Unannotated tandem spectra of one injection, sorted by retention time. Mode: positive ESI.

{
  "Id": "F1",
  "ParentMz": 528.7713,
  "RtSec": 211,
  "x": [145.0524, 177.0346, 178.9365, 182.9612, 255.2133, 276.0217, 279.1306, 295.2464, 296.0730, 331.6923, 347.1012, 359.0939, 361.9002, 371.9373, 390.0988, 404.1536, 404.4758, 406.8571, 444.1571, 455.3887, 457.7117, 458.3722, 465.7477, 466.1457, 497.0227, 519.7754, 524.9595, 528.7706],
  "intensity": [57, 61, 55, 70, 55, 76, 57, 63, 74, 57, 74, 67, 65, 76, 55, 70, 67, 55, 59, 70, 124, 57, 65, 86, 67, 101, 57, 999]
}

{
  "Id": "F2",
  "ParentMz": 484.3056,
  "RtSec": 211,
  "x": [127.0424, 143.0778, 149.0430, 152.0671, 168.0829, 170.1059, 171.1228, 176.1005, 197.1313, 215.1372, 237.0284, 280.3014, 287.8648, 292.3335, 292.9633, 304.9088, 334.1370, 336.9678, 341.0151, 342.1635, 359.1557, 365.2313, 418.2123, 428.0227, 438.0751, 465.1606, 467.1087, 484.3023],
  "intensity": [64, 82, 82, 69, 66, 69, 85, 130, 85, 64, 72, 101, 66, 80, 69, 93, 64, 69, 80, 69, 82, 72, 72, 82, 80, 66, 69, 999]
}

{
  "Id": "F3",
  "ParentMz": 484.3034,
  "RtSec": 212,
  "x": [114.0890, 119.0886, 137.0772, 140.9597, 148.0446, 150.0979, 178.8134, 210.0702, 221.1448, 268.8916, 273.9150, 306.0612, 308.9400, 311.2088, 329.9949, 337.1188, 338.0921, 346.8459, 352.8730, 355.2032, 404.1729, 434.2290, 439.9920, 440.9500, 449.1034, 467.2182, 467.2802, 484.3058],
  "intensity": [87, 71, 82, 65, 65, 76, 85, 76, 76, 71, 85, 76, 85, 126, 74, 90, 68, 85, 96, 74, 76, 68, 74, 180, 76, 76, 68, 999]
}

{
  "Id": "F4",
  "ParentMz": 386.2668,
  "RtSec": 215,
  "x": [84.0816, 98.9717, 102.0631, 117.0906, 148.9972, 149.0599, 159.0728, 160.1261, 170.1100, 170.8586, 175.1317, 216.0189, 245.8641, 254.8663, 261.0949, 267.9356, 302.0817, 311.2014, 313.2014, 324.1400, 329.0152, 334.0100, 356.9335, 356.9942, 367.2708, 368.2488, 369.2467, 375.1925],
  "intensity": [636, 613, 681, 885, 590, 568, 636, 613, 636, 727, 613, 613, 681, 568, 727, 681, 636, 749, 727, 885, 749, 931, 727, 704, 999, 568, 659, 590]
}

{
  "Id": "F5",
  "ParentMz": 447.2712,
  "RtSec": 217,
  "x": [123.0439, 136.0779, 187.0982, 192.9127, 242.1189, 251.0818, 253.1939, 268.1282, 284.1357, 287.2066, 291.2238, 292.1331, 298.0781, 307.1459, 339.0842, 341.0383, 346.9270, 356.2617, 360.2585, 367.2885, 394.2505, 396.0577, 417.1940, 433.4534, 444.3337, 444.8078, 445.3328, 447.2684],
  "intensity": [55, 95, 47, 55, 44, 47, 47, 84, 53, 64, 47, 60, 73, 49, 49, 47, 93, 53, 64, 53, 44, 58, 66, 60, 62, 71, 95, 999]
}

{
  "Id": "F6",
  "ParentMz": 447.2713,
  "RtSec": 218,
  "x": [157.0791, 176.0971, 206.0500, 220.9735, 221.0763, 234.1227, 263.1370, 266.9183, 272.0598, 273.1136, 287.0969, 287.1668, 303.1049, 304.1899, 335.2369, 346.9840, 356.1199, 367.0406, 370.8814, 382.0049, 391.0701, 393.0992, 395.2877, 395.3511, 408.0304, 427.2811, 445.2563, 447.2718],
  "intensity": [62, 67, 65, 75, 60, 62, 82, 60, 65, 65, 65, 67, 52, 52, 107, 62, 62, 72, 65, 72, 77, 107, 75, 80, 57, 65, 55, 999]
}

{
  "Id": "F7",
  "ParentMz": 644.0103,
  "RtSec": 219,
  "x": [130.0487, 141.1322, 189.1287, 197.1079, 214.1232, 217.1238, 228.0637, 247.9337, 250.1170, 252.1129, 309.1186, 333.2064, 350.0717, 372.4320, 397.2974, 415.4496, 416.3337, 455.9951, 467.2377, 495.3087, 503.2295, 534.0479, 534.5447, 596.1214, 610.8579, 636.9216, 641.2474, 644.0169],
  "intensity": [77, 82, 77, 77, 70, 62, 72, 100, 70, 85, 65, 62, 65, 72, 65, 85, 70, 122, 87, 72, 82, 72, 87, 67, 92, 95, 75, 999]
}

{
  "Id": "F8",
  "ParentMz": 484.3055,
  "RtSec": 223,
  "x": [120.0796, 150.0893, 152.0734, 155.0722, 159.1174, 169.1277, 173.0229, 178.9361, 192.9474, 198.1296, 199.1491, 210.1400, 229.9684, 231.0739, 241.1891, 250.1023, 279.0139, 305.9641, 307.2307, 320.2547, 322.9838, 349.0085, 379.7253, 401.1055, 408.0526, 421.0236, 430.1462, 462.0289],
  "intensity": [608, 673, 868, 608, 999, 760, 695, 695, 673, 608, 608, 651, 651, 955, 586, 673, 673, 586, 782, 565, 608, 608, 716, 716, 955, 608, 565, 695]
}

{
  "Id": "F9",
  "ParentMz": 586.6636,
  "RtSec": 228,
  "x": [89.0597, 90.0633, 102.0654, 133.0885, 136.0776, 146.0962, 155.0968, 190.1188, 197.1581, 210.1184, 211.1216, 225.1369, 239.1565, 279.1400, 343.1643, 344.1764, 395.4885, 404.1868, 454.0746, 462.2065, 464.2302, 465.2178, 491.7112, 524.2393, 576.6868, 578.3207, 579.3266, 584.2706],
  "intensity": [37, 45, 73, 63, 52, 36, 38, 36, 36, 55, 52, 63, 40, 51, 999, 183, 38, 39, 39, 62, 53, 65, 38, 40, 37, 50, 56, 43]
}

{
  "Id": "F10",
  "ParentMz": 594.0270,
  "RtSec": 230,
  "x": [80.0540, 87.0458, 88.0503, 89.0608, 133.0616, 133.0870, 146.0919, 155.1008, 164.0719, 177.1094, 211.1237, 221.1427, 257.1291, 270.1334, 343.1646, 344.1768, 345.1695, 415.0026, 452.1357, 466.2398, 467.2398, 482.4470, 487.0009, 487.5558, 500.7581, 545.5868, 591.3181, 592.3215],
  "intensity": [49, 46, 46, 120, 50, 188, 135, 98, 120, 170, 52, 101, 58, 50, 999, 336, 74, 53, 46, 86, 92, 71, 67, 70, 50, 52, 586, 253]
}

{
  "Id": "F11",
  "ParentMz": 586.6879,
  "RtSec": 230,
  "x": [122.1384, 133.0866, 135.1128, 164.0701, 195.0794, 211.1223, 239.1548, 240.1211, 241.0346, 243.1457, 270.8490, 279.1642, 332.9381, 333.9435, 343.1652, 343.3040, 344.1670, 399.1078, 400.9144, 444.9716, 462.5574, 464.2224, 465.2228, 489.4147, 518.2079, 521.1650, 584.2652, 584.9854],
  "intensity": [64, 101, 60, 53, 92, 53, 92, 58, 58, 62, 72, 58, 72, 56, 999, 65, 157, 60, 55, 81, 60, 85, 97, 58, 85, 65, 55, 108]
}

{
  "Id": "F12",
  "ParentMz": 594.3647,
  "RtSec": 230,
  "x": [89.0595, 102.0702, 124.0833, 133.0889, 146.0985, 155.0986, 164.1146, 180.1017, 199.1250, 219.1167, 221.1379, 232.9790, 265.1611, 279.8782, 283.1757, 343.1663, 344.1674, 345.1680, 437.7096, 466.2444, 467.2440, 503.5549, 518.0935, 553.0875, 554.2504, 572.2988, 591.3167, 592.3198],
  "intensity": [290, 69, 159, 108, 93, 95, 73, 71, 129, 69, 106, 78, 103, 75, 114, 857, 519, 101, 78, 99, 92, 84, 90, 86, 77, 73, 999, 640]
}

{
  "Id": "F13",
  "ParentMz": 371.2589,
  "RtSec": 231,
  "x": [78.9987, 121.0619, 149.9504, 157.1004, 159.1162, 161.0968, 170.1159, 183.9528, 189.1281, 195.0821, 223.0799, 236.9822, 252.1905, 271.9241, 276.9958, 335.2456, 338.7356, 339.0049, 348.0040, 348.7365, 353.2494, 354.2495, 355.2163, 360.0235, 367.1874, 369.0226, 369.1416, 369.1783],
  "intensity": [175, 175, 175, 305, 474, 203, 198, 220, 186, 169, 181, 192, 226, 181, 203, 248, 220, 440, 288, 209, 999, 310, 181, 175, 192, 203, 181, 237]
}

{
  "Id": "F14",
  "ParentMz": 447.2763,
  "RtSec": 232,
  "x": [84.0790, 118.9932, 120.0088, 178.0601, 180.9904, 185.0793, 190.9549, 209.1203, 236.0923, 239.0430, 271.1695, 283.0050, 283.1200, 316.0437, 329.9135, 330.0776, 331.0356, 342.1241, 343.0957, 366.9942, 369.2082, 406.6566, 425.1541, 427.1565, 430.1812, 431.5204, 445.2713, 447.2779],
  "intensity": [74, 97, 102, 74, 88, 80, 85, 74, 68, 71, 114, 100, 102, 94, 68, 122, 68, 80, 71, 108, 77, 108, 71, 105, 134, 88, 131, 999]
}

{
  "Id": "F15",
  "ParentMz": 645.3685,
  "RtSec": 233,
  "x": [89.0592, 102.0653, 133.0860, 146.0911, 193.1593, 197.0790, 239.1279, 243.0317, 254.1936, 287.1614, 301.1558, 301.8456, 315.1035, 339.1412, 375.2186, 380.3024, 400.8370, 411.1306, 415.3322, 448.2225, 458.1315, 458.5515, 499.2446, 557.9520, 617.2400, 629.0328, 643.3484, 645.3688],
  "intensity": [226, 250, 398, 234, 250, 250, 281, 359, 226, 328, 242, 265, 234, 226, 296, 265, 250, 320, 250, 234, 234, 250, 320, 258, 242, 250, 242, 999]
}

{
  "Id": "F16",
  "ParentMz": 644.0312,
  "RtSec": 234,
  "x": [135.1155, 136.9176, 143.0814, 166.0919, 194.8670, 205.0617, 232.1212, 238.1723, 256.0495, 256.9463, 304.1893, 326.2731, 331.2025, 354.9604, 359.0985, 398.3379, 399.1179, 421.9945, 437.7457, 439.9725, 451.7847, 467.9174, 507.3347, 517.9286, 519.1330, 602.0365, 622.0306, 634.5525],
  "intensity": [562, 541, 583, 541, 541, 541, 770, 645, 562, 749, 603, 583, 562, 666, 562, 728, 687, 583, 583, 541, 583, 666, 999, 624, 562, 728, 562, 728]
}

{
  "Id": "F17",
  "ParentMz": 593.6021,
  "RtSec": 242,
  "x": [80.0555, 89.0572, 124.0817, 133.0859, 139.0536, 144.0775, 146.0961, 155.0987, 165.0483, 166.0917, 168.1056, 177.1133, 199.1243, 204.0883, 210.1032, 219.1116, 221.1490, 233.7942, 234.8047, 285.1904, 287.1603, 343.1678, 344.1658, 390.1772, 412.1389, 466.2269, 467.2324, 591.3090],
  "intensity": [285, 407, 260, 604, 116, 244, 285, 138, 125, 153, 147, 291, 172, 222, 116, 116, 125, 113, 141, 125, 150, 920, 426, 135, 138, 163, 175, 999]
}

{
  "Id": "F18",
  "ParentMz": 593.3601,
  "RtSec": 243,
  "x": [80.0540, 89.0598, 117.0959, 133.0870, 137.0105, 168.0636, 188.1006, 204.0882, 209.7689, 221.1393, 250.8076, 256.1808, 265.1640, 266.8125, 292.1385, 309.1893, 310.9301, 327.1790, 343.1623, 344.1736, 345.0766, 358.0659, 427.0587, 439.8193, 465.2348, 590.3027, 591.2356, 591.3177],
  "intensity": [112, 500, 115, 999, 131, 105, 161, 260, 118, 99, 105, 148, 138, 118, 112, 125, 99, 115, 976, 253, 102, 108, 105, 99, 128, 273, 138, 414]
}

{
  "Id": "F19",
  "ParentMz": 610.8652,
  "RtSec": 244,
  "x": [89.0606, 90.0680, 102.0673, 113.0577, 124.0825, 133.0870, 146.0956, 155.1032, 168.1065, 177.1130, 180.0997, 190.1220, 198.9906, 199.1324, 221.1405, 232.1317, 265.1657, 276.1654, 286.1530, 307.8851, 358.9439, 392.9901, 506.1338, 517.2231, 571.2755, 589.2726, 590.2856, 609.0760],
  "intensity": [854, 182, 383, 168, 182, 999, 222, 373, 266, 474, 225, 262, 155, 161, 333, 175, 212, 151, 135, 131, 141, 131, 138, 135, 145, 357, 161, 195]
}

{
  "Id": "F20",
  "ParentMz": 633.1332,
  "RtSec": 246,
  "x": [89.0595, 102.0666, 124.0817, 133.0857, 136.9221, 144.0785, 146.0940, 153.8341, 155.1010, 161.0742, 163.0562, 164.0841, 177.0786, 177.1123, 190.1231, 199.1310, 204.0988, 211.0890, 221.1410, 232.1335, 252.1661, 351.1819, 429.1556, 443.2320, 461.2978, 511.2141, 545.9310, 597.6107],
  "intensity": [422, 143, 192, 999, 101, 84, 296, 81, 323, 109, 131, 79, 116, 693, 79, 269, 89, 96, 577, 91, 99, 111, 96, 89, 91, 94, 89, 84]
}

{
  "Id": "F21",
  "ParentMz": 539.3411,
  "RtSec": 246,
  "x": [89.0599, 133.0866, 143.0688, 144.0802, 148.0606, 166.0916, 168.1095, 177.1140, 197.1343, 210.1153, 227.1437, 230.1052, 235.7949, 265.1962, 271.1297, 293.2176, 337.2523, 469.2450, 484.3076, 485.3057, 502.3140, 503.3240, 520.3315, 521.3387, 536.2929, 537.2956, 537.4990, 537.7009],
  "intensity": [313, 404, 161, 296, 492, 261, 196, 410, 149, 243, 316, 278, 149, 158, 185, 141, 346, 141, 999, 369, 955, 167, 375, 188, 188, 469, 287, 188]
}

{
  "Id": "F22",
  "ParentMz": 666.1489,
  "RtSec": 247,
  "x": [80.0544, 87.0461, 89.0610, 102.0700, 124.0809, 131.0689, 133.0865, 134.0940, 142.0926, 146.0956, 155.0992, 166.0933, 168.1071, 177.0921, 177.1146, 183.8572, 188.1095, 199.1222, 221.1391, 232.1310, 235.8221, 236.1044, 265.1657, 269.1407, 287.1790, 328.1990, 337.2603, 622.0160],
  "intensity": [160, 93, 999, 362, 536, 125, 835, 111, 116, 327, 185, 121, 185, 174, 396, 97, 144, 118, 575, 116, 93, 123, 188, 93, 132, 95, 100, 97]
}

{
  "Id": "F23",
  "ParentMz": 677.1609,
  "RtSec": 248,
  "x": [89.0596, 102.0675, 111.0745, 117.0891, 122.0650, 124.0814, 131.0741, 133.0859, 134.0865, 146.0944, 155.1010, 161.1176, 166.0953, 168.1080, 175.0917, 177.1148, 199.1248, 212.1379, 221.1380, 251.0780, 265.1834, 283.1533, 299.1546, 314.8687, 339.1722, 573.3336, 578.8892, 675.3896],
  "intensity": [767, 85, 93, 121, 56, 354, 232, 999, 76, 135, 144, 91, 70, 79, 93, 525, 190, 87, 487, 80, 70, 62, 56, 65, 62, 67, 56, 65]
}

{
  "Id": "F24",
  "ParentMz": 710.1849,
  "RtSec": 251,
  "x": [89.0604, 117.0947, 124.0781, 133.0846, 134.0915, 142.0934, 144.0752, 175.0997, 177.1112, 190.1227, 199.1271, 221.1417, 222.1434, 230.1488, 237.1236, 243.1516, 251.0777, 258.1312, 265.1559, 287.1758, 299.1418, 353.2128, 405.1279, 606.7548, 607.9614, 608.3380, 704.9528, 708.1457],
  "intensity": [680, 155, 213, 875, 139, 170, 223, 303, 999, 158, 272, 343, 130, 111, 145, 430, 121, 148, 148, 155, 136, 235, 121, 121, 114, 118, 133, 158]
}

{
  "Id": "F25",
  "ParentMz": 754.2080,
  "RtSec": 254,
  "x": [80.0552, 89.0604, 124.0799, 133.0865, 134.0852, 155.1017, 168.1129, 174.0744, 177.1134, 190.1181, 199.1224, 205.1432, 212.1122, 221.1378, 243.1509, 269.1278, 277.0952, 287.1740, 297.1183, 333.1961, 355.2643, 499.0401, 537.0894, 617.3725, 636.3949, 643.4473, 652.7713, 751.9434],
  "intensity": [122, 768, 160, 999, 186, 279, 237, 189, 711, 195, 150, 147, 118, 343, 301, 163, 128, 135, 154, 122, 135, 125, 176, 170, 118, 131, 122, 163]
}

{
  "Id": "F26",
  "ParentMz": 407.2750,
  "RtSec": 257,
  "x": [99.0446, 145.0988, 147.1182, 157.0999, 161.1320, 169.1006, 191.1111, 197.1322, 209.1182, 213.1614, 219.1368, 231.1767, 243.1363, 244.1401, 245.1493, 271.1665, 307.2404, 325.2538, 335.2356, 353.1636, 353.2469, 354.2509, 371.2581, 372.2635, 373.2615, 389.2688, 390.2719, 407.2789],
  "intensity": [31, 39, 43, 43, 32, 31, 59, 72, 52, 107, 31, 70, 137, 31, 73, 42, 93, 65, 89, 32, 999, 234, 438, 161, 33, 656, 185, 236]
}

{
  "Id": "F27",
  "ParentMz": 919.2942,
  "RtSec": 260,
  "x": [89.0596, 102.0699, 117.0901, 131.0731, 133.0860, 144.0870, 161.1138, 177.1130, 193.0929, 199.1267, 219.1223, 221.1407, 243.1522, 244.1494, 265.1619, 266.1750, 267.1735, 278.1030, 287.1748, 309.1894, 473.3011, 485.2912, 501.0474, 573.3517, 616.0083, 908.0189, 916.3853, 916.7947],
  "intensity": [999, 112, 132, 158, 680, 101, 117, 675, 122, 337, 293, 376, 130, 109, 208, 117, 112, 101, 202, 221, 125, 195, 112, 156, 104, 119, 171, 117]
}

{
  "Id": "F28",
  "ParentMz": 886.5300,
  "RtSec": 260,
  "x": [80.0550, 89.0595, 102.0668, 111.0739, 115.0742, 117.0893, 124.0806, 133.0850, 137.0512, 155.0971, 177.1135, 221.1358, 243.1502, 263.1449, 265.1592, 271.1582, 287.1755, 309.1898, 331.2036, 502.2966, 547.6820, 604.3497, 719.0630, 757.7472, 766.6237, 784.9617, 882.9022, 884.0150],
  "intensity": [156, 999, 95, 104, 95, 191, 159, 390, 95, 170, 549, 427, 179, 115, 121, 113, 167, 133, 130, 107, 110, 104, 101, 104, 110, 107, 110, 170]
}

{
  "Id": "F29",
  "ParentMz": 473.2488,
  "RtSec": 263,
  "x": [80.0551, 87.0418, 88.0476, 89.0598, 124.0795, 134.0969, 135.1130, 139.0057, 147.1221, 149.1340, 161.1278, 168.1071, 175.1436, 177.1083, 178.1151, 182.0263, 201.1664, 201.8236, 203.0983, 222.9898, 296.1442, 357.2738, 358.2796, 359.2759, 375.2780, 404.0916, 407.1690, 453.2221],
  "intensity": [119, 64, 59, 73, 80, 49, 67, 60, 73, 94, 65, 52, 73, 62, 52, 75, 81, 75, 64, 54, 60, 999, 331, 70, 111, 51, 52, 49]
}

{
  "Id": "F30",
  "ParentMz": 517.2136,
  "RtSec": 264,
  "x": [80.0540, 87.0415, 89.0587, 102.0682, 124.0795, 133.0842, 137.0614, 142.9384, 146.0894, 152.0550, 155.0948, 166.0882, 168.1072, 170.0898, 177.0886, 177.1103, 181.0418, 188.0995, 219.1107, 221.1385, 231.1168, 235.7963, 249.1089, 321.1310, 357.2798, 481.2467, 511.2652, 517.2185],
  "intensity": [118, 203, 710, 126, 239, 744, 130, 999, 217, 112, 248, 143, 119, 66, 83, 471, 64, 102, 187, 148, 64, 86, 107, 85, 72, 66, 66, 265]
}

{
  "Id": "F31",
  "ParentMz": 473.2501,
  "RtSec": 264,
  "x": [80.0544, 89.0587, 113.0622, 119.0833, 121.0985, 123.1164, 126.9957, 133.0887, 135.1106, 149.1314, 159.1116, 163.1322, 177.1225, 195.1300, 207.1356, 239.1696, 257.2172, 274.0382, 275.1967, 318.9699, 332.2145, 357.2749, 358.2774, 375.2859, 376.2911, 413.2409, 428.0266, 442.9807],
  "intensity": [106, 50, 48, 44, 37, 33, 52, 63, 35, 65, 57, 33, 45, 42, 102, 37, 36, 37, 40, 38, 35, 999, 165, 143, 47, 51, 44, 43]
}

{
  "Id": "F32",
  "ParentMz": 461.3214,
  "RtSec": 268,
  "x": [131.0042, 135.1139, 158.9962, 173.1396, 175.0804, 178.0151, 200.1491, 222.1142, 227.1411, 232.0307, 232.9685, 274.0842, 315.1120, 317.1924, 322.0896, 331.2122, 346.7928, 400.2745, 409.2805, 410.1875, 411.8911, 429.2865, 440.7403, 447.3223, 452.2565, 457.2798, 458.8167, 459.2723],
  "intensity": [421, 421, 438, 491, 456, 456, 421, 613, 701, 421, 421, 631, 578, 508, 526, 421, 508, 456, 999, 438, 438, 561, 543, 526, 438, 543, 824, 894]
}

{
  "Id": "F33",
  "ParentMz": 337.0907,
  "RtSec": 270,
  "x": [77.0033, 137.0943, 140.0843, 145.1000, 162.0959, 179.9895, 185.0335, 202.1076, 205.1214, 215.9830, 228.0815, 232.9960, 262.0445, 269.1168, 273.1917, 274.1035, 283.8344, 297.1570, 304.0853, 306.1433, 306.1728, 314.8625, 317.8764, 320.1631, 323.1063, 329.1740, 330.1547, 333.3124],
  "intensity": [340, 220, 220, 242, 307, 242, 297, 285, 406, 209, 198, 242, 187, 461, 220, 307, 318, 999, 274, 318, 373, 340, 209, 373, 187, 395, 351, 209]
}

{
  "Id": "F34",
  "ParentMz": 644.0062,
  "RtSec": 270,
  "x": [87.0422, 89.0573, 102.0678, 124.0814, 133.0848, 146.0948, 155.0988, 168.1034, 169.0107, 175.0867, 177.1120, 188.1013, 199.1224, 225.9277, 235.8130, 254.1289, 265.1440, 275.1411, 338.0014, 379.0721, 445.2145, 496.1261, 528.0933, 566.1901, 580.9835, 631.6436, 641.2017, 644.0045],
  "intensity": [153, 130, 86, 182, 342, 140, 221, 169, 93, 138, 156, 117, 166, 93, 150, 96, 101, 104, 91, 99, 99, 93, 114, 101, 109, 93, 112, 999]
}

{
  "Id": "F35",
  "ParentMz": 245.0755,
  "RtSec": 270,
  "x": [81.0688, 105.0693, 124.0970, 157.0981, 159.1047, 168.0858, 175.0253, 177.0435, 192.1192, 201.0443, 201.1265, 201.1577, 204.1448, 204.9820, 207.1065, 214.1111, 217.0698, 219.0231, 222.0018, 223.1188, 224.1160, 231.1746, 232.1245, 232.8451, 241.1260, 242.1358, 243.1176, 245.0761],
  "intensity": [92, 70, 111, 79, 76, 92, 70, 89, 89, 82, 95, 95, 105, 92, 108, 114, 95, 101, 101, 203, 76, 95, 384, 73, 999, 82, 219, 285]
}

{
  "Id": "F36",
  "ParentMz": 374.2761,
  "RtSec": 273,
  "x": [119.0855, 131.0848, 133.1015, 145.1005, 147.1161, 157.1007, 159.1164, 161.1315, 171.1158, 183.1166, 185.1319, 199.1473, 211.1488, 213.1634, 227.1437, 227.1786, 239.1784, 245.1524, 247.1677, 254.2021, 255.2081, 273.1835, 319.2421, 337.2515, 355.2622, 356.2651, 357.2688, 374.2758],
  "intensity": [25, 24, 28, 58, 27, 28, 62, 22, 25, 21, 39, 56, 23, 68, 28, 44, 98, 80, 24, 62, 28, 31, 27, 62, 999, 284, 33, 95]
}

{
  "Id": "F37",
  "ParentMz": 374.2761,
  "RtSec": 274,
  "x": [119.0855, 131.0845, 133.1012, 145.1010, 147.1164, 159.1166, 161.1327, 171.1161, 185.1324, 199.1470, 213.1630, 227.1431, 227.1796, 239.1791, 245.1535, 247.1681, 254.2019, 255.2087, 273.1832, 319.2416, 337.2504, 355.2626, 356.2654, 357.2675, 374.2755],
  "intensity": [31, 25, 23, 49, 28, 61, 21, 25, 34, 55, 53, 31, 57, 95, 76, 20, 58, 24, 33, 23, 63, 999, 310, 34, 103]
}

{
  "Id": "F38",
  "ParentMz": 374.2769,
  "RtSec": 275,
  "x": [119.0862, 133.1013, 145.1021, 157.1005, 159.1166, 161.1334, 171.1166, 173.1335, 185.1321, 199.1470, 213.1627, 227.1443, 227.1791, 239.1790, 240.1822, 245.1532, 247.1703, 254.2007, 255.2092, 259.1692, 273.1841, 319.2396, 337.2524, 338.2562, 355.2628, 356.2660, 357.2685, 374.2769],
  "intensity": [42, 23, 35, 20, 57, 30, 21, 23, 34, 41, 59, 25, 49, 86, 21, 80, 25, 61, 29, 21, 33, 34, 54, 23, 999, 275, 36, 64]
}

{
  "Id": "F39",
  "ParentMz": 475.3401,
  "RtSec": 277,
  "x": [120.0461, 120.0883, 124.0821, 155.0616, 161.1272, 163.0366, 165.0445, 183.0159, 205.1262, 231.1707, 243.1035, 260.0988, 265.1994, 267.9747, 316.9703, 328.9851, 340.2353, 419.2574, 431.2686, 431.9659, 432.1779, 444.1423, 447.2498, 461.3315, 472.9772, 473.2885, 473.3383, 475.3351],
  "intensity": [75, 67, 121, 86, 64, 89, 62, 145, 115, 91, 78, 94, 70, 62, 78, 67, 91, 102, 83, 89, 78, 86, 70, 89, 78, 102, 107, 999]
}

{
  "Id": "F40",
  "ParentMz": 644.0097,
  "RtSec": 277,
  "x": [80.0568, 89.0566, 102.0684, 111.0724, 133.0877, 154.0773, 159.1159, 177.1119, 181.0094, 213.0070, 221.1383, 230.1468, 243.1538, 273.9514, 283.2064, 312.0864, 321.8049, 338.8530, 354.3459, 382.9660, 398.2639, 405.0808, 426.8679, 437.7532, 477.0812, 577.2737, 637.6355, 639.4580],
  "intensity": [999, 444, 936, 634, 587, 682, 524, 492, 571, 492, 508, 555, 476, 682, 603, 492, 587, 508, 555, 524, 460, 492, 476, 476, 460, 539, 476, 555]
}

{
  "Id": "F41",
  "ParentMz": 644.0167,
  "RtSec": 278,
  "x": [80.0587, 89.0607, 102.0667, 133.0839, 146.0903, 155.1022, 168.1095, 177.1149, 188.1014, 221.1197, 232.1320, 243.1472, 252.1448, 265.1533, 285.8516, 312.8738, 335.2141, 465.2547, 516.7778, 522.3109, 549.1983, 579.9209, 589.8133, 604.9972, 627.8090, 631.6801, 641.0276, 644.0073],
  "intensity": [110, 174, 180, 157, 140, 174, 117, 167, 110, 137, 110, 200, 124, 114, 114, 174, 107, 167, 137, 157, 107, 147, 120, 114, 157, 147, 247, 999]
}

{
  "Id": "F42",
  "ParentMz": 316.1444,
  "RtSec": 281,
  "x": [105.0354, 121.0905, 124.0729, 149.0592, 158.9955, 171.1235, 180.1013, 181.1049, 183.0299, 194.0421, 204.0325, 222.0413, 224.0640, 237.1558, 240.0513, 242.0643, 255.1670, 256.2627, 258.0606, 275.1294, 287.1649, 299.1625, 301.1602, 302.0919, 302.1666, 303.1660, 304.1689, 305.1265],
  "intensity": [84, 87, 233, 776, 161, 112, 999, 127, 109, 93, 282, 292, 105, 84, 233, 155, 121, 133, 112, 87, 84, 99, 171, 115, 115, 180, 130, 109]
}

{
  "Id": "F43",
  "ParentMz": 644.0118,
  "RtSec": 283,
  "x": [124.0139, 127.0409, 130.0474, 133.9715, 135.9880, 166.0799, 177.1170, 178.1168, 190.1166, 204.0900, 221.1474, 265.1560, 281.1531, 315.9680, 338.0138, 353.1948, 433.9217, 440.7131, 467.3473, 504.7201, 533.2841, 570.3400, 596.9334, 597.6030, 601.4198, 607.6979, 616.7417, 644.0114],
  "intensity": [63, 66, 85, 69, 63, 63, 177, 69, 74, 74, 100, 77, 69, 69, 66, 92, 69, 69, 71, 74, 74, 66, 111, 66, 66, 85, 98, 999]
}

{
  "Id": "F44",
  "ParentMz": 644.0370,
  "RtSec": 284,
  "x": [89.0607, 136.0609, 145.1043, 152.0753, 157.1029, 162.0920, 168.1148, 177.1078, 194.0408, 195.0737, 214.1092, 232.1275, 243.1615, 341.0808, 357.2768, 378.8657, 389.0328, 413.2256, 422.0534, 455.9689, 490.0485, 507.2584, 567.1483, 583.1259, 583.1832, 585.2462, 622.0839, 640.9935],
  "intensity": [604, 557, 883, 883, 627, 743, 674, 860, 604, 651, 836, 906, 999, 604, 557, 952, 674, 604, 627, 651, 651, 557, 627, 697, 627, 651, 790, 767]
}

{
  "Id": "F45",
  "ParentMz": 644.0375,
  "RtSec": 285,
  "x": [89.0602, 102.0671, 125.0826, 136.0600, 155.1002, 164.1034, 166.0971, 175.1488, 177.1153, 199.1955, 224.9588, 233.0678, 246.9132, 255.1537, 292.1523, 299.1445, 325.6847, 330.9277, 358.2910, 360.0600, 393.0397, 394.2090, 517.0190, 525.7578, 559.2711, 600.3129, 619.0396, 635.5303],
  "intensity": [999, 957, 680, 638, 680, 659, 829, 617, 574, 595, 638, 617, 638, 553, 638, 595, 702, 553, 553, 553, 617, 574, 617, 702, 553, 914, 595, 787]
}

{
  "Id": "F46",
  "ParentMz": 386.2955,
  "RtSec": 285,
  "x": [79.0538, 95.0857, 107.0796, 109.1088, 115.0384, 151.1430, 152.1506, 166.1641, 198.0090, 201.1254, 203.0828, 213.0168, 221.1353, 229.1950, 230.2061, 247.0731, 265.9871, 267.1595, 273.2110, 275.1199, 280.2702, 331.2280, 331.9956, 341.1187, 343.1011, 344.9096, 348.1246, 386.2903],
  "intensity": [62, 153, 59, 77, 77, 87, 59, 69, 67, 62, 89, 82, 59, 104, 64, 69, 69, 69, 92, 67, 79, 62, 57, 72, 64, 82, 57, 999]
}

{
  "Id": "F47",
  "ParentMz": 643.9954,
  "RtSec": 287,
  "x": [89.0588, 142.9356, 177.1132, 191.0758, 195.0341, 206.1414, 228.0702, 249.0426, 295.8360, 303.6673, 335.0934, 335.1724, 420.1735, 425.2939, 428.8758, 470.1331, 480.3696, 502.2457, 540.9963, 577.5330, 582.3543, 589.2120, 591.3577, 593.2398, 604.0739, 619.2222, 626.5933, 641.2233],
  "intensity": [999, 526, 934, 447, 421, 394, 381, 421, 355, 473, 421, 408, 526, 381, 381, 421, 355, 368, 460, 605, 579, 408, 434, 434, 447, 460, 460, 552]
}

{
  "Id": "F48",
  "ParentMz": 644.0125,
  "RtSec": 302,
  "x": [98.9850, 133.0852, 166.0858, 177.1035, 178.0127, 234.1505, 267.1387, 282.1108, 314.2004, 333.1236, 353.1855, 358.0711, 415.0313, 415.9744, 441.2028, 456.7914, 486.8017, 494.1323, 502.2295, 505.0755, 544.1268, 581.9268, 594.5255, 598.0870, 614.4136, 634.3449, 641.5225, 644.0095],
  "intensity": [58, 103, 62, 81, 51, 51, 73, 62, 62, 60, 51, 54, 58, 56, 51, 62, 64, 81, 75, 51, 58, 54, 54, 64, 69, 62, 79, 999]
}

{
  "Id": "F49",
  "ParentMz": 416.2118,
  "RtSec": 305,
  "x": [86.0353, 91.0527, 119.0859, 120.0879, 121.1045, 135.0803, 160.1203, 164.9829, 171.1133, 215.0619, 223.1608, 232.9251, 237.9186, 255.9781, 261.1152, 273.0673, 276.1670, 290.9757, 321.9582, 327.0349, 348.2601, 355.0978, 359.0283, 376.0283, 391.0073, 414.2852, 414.3266, 416.2151],
  "intensity": [65, 60, 999, 108, 68, 168, 58, 78, 93, 85, 55, 75, 65, 78, 70, 68, 120, 60, 80, 80, 58, 83, 65, 85, 75, 98, 85, 65]
}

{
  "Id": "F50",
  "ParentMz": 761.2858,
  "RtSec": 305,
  "x": [226.1091, 239.1216, 241.1347, 271.1430, 281.1250, 297.1271, 299.1399, 300.1416, 301.1435, 457.1618, 475.0621, 475.1714, 476.1747, 477.1797, 583.2569, 584.2545, 585.2661, 612.2655, 732.2969, 759.2803],
  "intensity": [31, 43, 100, 45, 33, 26, 999, 91, 21, 33, 28, 733, 199, 44, 30, 23, 25, 21, 26, 21]
}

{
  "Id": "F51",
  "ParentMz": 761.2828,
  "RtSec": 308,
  "x": [140.0666, 184.0749, 210.1136, 225.1061, 232.1453, 239.1192, 240.1203, 241.1353, 242.1370, 271.1428, 299.1387, 300.1421, 301.1470, 302.1559, 343.1684, 390.3938, 457.1716, 458.2145, 475.1728, 476.0896, 476.1733, 477.1849, 571.4742, 589.9634, 707.2976, 759.2321, 759.2842, 759.5142],
  "intensity": [37, 32, 38, 42, 50, 48, 42, 210, 93, 81, 999, 249, 37, 33, 39, 40, 50, 28, 866, 26, 174, 66, 28, 27, 27, 30, 26, 26]
}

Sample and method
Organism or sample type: Homo sapiens
Mass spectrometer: impact
Sample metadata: method: C18 reverse phase, ESI positive, Maxis Impact HD; extract: ethanol-water (9:1); clinical group: healthy; material: feces; time: day 2
Title: Malawi Legume Study
